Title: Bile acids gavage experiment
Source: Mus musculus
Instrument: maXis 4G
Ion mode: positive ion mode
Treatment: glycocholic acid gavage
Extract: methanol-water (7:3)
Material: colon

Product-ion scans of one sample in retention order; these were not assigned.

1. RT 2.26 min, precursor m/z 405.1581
s [over 20%]: [176.0710 158.0596 130.0662 127.0342]
m [5 to 20%]: [302.0932 361.1673 159.0605 160.0686 103.0550 284.0814 251.1059]
w [up to 5%]: [148.0175 104.0589 184.0920]

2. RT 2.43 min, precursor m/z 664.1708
s [over 20%]: [566.1946 437.1486 293.0962 664.1734 567.2051 438.1537 254.0627 177.0335 589.1351 535.1248]
m [5 to 20%]: [568.1958 622.0309 231.0458 306.0797]

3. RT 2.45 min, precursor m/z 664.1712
s [over 20%]: [437.1512 566.1911 293.0978 177.0325 567.1920]
m [5 to 20%]: [664.1797 535.1262 259.1068 438.1559 231.0397 335.0821 439.1461 548.1873 568.1893]

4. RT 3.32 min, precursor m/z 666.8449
s [over 20%]: [316.1130 227.0650 387.1475 245.0763 288.1206]
m [5 to 20%]: [171.1125 258.1075 187.0698 317.1161 622.0314 143.1182 388.1501 159.0769 130.0520]

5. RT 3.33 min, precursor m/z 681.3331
s [over 20%]: [344.1791 279.0945 681.3305]
m [5 to 20%]: [226.1537 183.1491 622.0324 345.1793 542.2875 251.1048 136.0735 211.1429 326.1671 428.2112 244.0990]

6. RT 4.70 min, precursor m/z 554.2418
s [over 20%]: [554.2445 148.0034 484.2521]
m [5 to 20%]: [395.2510 520.2733 413.2652 538.2781 502.2565 110.0733 521.2841 500.2057 536.2198 485.2159 121.0659]

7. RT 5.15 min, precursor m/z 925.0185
s [over 20%]: [922.0190 923.0247]
m [5 to 20%]: [921.9339 462.2682]
w [up to 5%]: [475.2292 473.2427 586.2576 318.1772 619.2385 773.2728 892.2068 271.0872 245.1237 284.0839]

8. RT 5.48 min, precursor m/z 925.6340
s [over 20%]: [922.0059 923.0121]
m [5 to 20%]: [924.0094 391.2290 120.0929 136.0766 447.1838 344.1413 157.0860 921.9089 135.0058]
w [up to 5%]: [630.3483 738.1069 822.0883]

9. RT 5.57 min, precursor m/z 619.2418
s [over 20%]: [539.9997 477.9843 520.2632 485.2460 558.0220 148.0030 135.0023 395.2484 413.9773]
m [5 to 20%]: [291.9376 351.9591 475.9860 484.2465 331.9521]

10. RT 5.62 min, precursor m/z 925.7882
s [over 20%]: [922.0187 923.0073]
m [5 to 20%]: [135.0000 924.0099 231.0872 835.1304 370.2123 644.0064 230.1131 128.0919 858.3889 831.9625 267.2197 472.9053]

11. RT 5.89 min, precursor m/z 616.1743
s [over 20%]: [616.1762 557.1591 462.2629 558.1666]
m [5 to 20%]: [463.2655 311.2577 337.2535 614.1982 486.2541 104.1254 185.1385 481.2726 148.0012 502.2565]

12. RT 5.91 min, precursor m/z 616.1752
s [over 20%]: [616.1743 557.1625]
m [5 to 20%]: [558.1633 462.2654 614.1736 555.1646]
w [up to 5%]: [463.2752 498.1447 484.2478 311.2565 338.2510 543.1472 341.1548 481.2726]
